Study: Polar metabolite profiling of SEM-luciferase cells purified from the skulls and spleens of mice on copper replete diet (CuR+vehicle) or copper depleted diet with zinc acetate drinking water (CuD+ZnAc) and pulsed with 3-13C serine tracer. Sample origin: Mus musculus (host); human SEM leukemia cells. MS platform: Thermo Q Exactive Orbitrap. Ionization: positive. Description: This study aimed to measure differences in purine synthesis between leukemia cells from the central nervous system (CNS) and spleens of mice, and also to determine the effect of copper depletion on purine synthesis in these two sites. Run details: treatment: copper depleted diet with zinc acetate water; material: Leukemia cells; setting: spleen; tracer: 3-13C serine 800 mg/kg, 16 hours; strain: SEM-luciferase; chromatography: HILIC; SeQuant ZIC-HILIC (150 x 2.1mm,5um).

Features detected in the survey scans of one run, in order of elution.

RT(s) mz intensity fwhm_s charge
984 119.085 2.2e5 26 -
984 230.170 1.4e5 109 -
984 375.918 8.7e4 100 -
984 118.081 7.9e4 7 -
984 344.190 7.1e4 17 -
984 183.137 6.8e4 65 -
984 99.055 6.3e4 17 -
985 204.121 7.9e4 35 -
985 621.535 7.5e4 7 -
985 166.049 6.7e4 43 -
985 252.117 6.3e4 33 -
985 283.069 6.0e4 24 -
985 123.116 6.0e4 62 -
986 712.330 9.8e4 33 -
986 193.121 7.2e4 43 -
986 226.141 6.9e4 60 -
986 344.300 6.5e4 66 -
988 120.044 6.3e4 24 -
989 827.891 9.3e4 19 2
990 828.058 1.2e5 64 -
990 163.147 6.8e4 101 -
990 468.360 6.5e4 51 -
991 176.102 1.5e5 37 -
991 146.092 1.0e5 64 -
991 118.081 1.0e5 34 -
991 191.052 6.0e4 9 -
992 237.159 7.0e4 45 -
994 350.289 6.3e4 15 -
996 709.615 6.5e4 13 -
996 365.087 6.0e4 43 -
997 621.535 7.0e4 11 -
998 476.277 6.6e4 44 -
999 617.916 6.0e4 13 -
1003 119.085 2.1e5 12 -
1010 227.099 6.3e4 6 -
1010 238.103 6.0e4 20 -
1012 118.082 8.4e4 33 -
1014 351.921 7.9e4 95 -
1021 118.082 8.8e4 21 -
1021 712.186 6.0e4 7 -
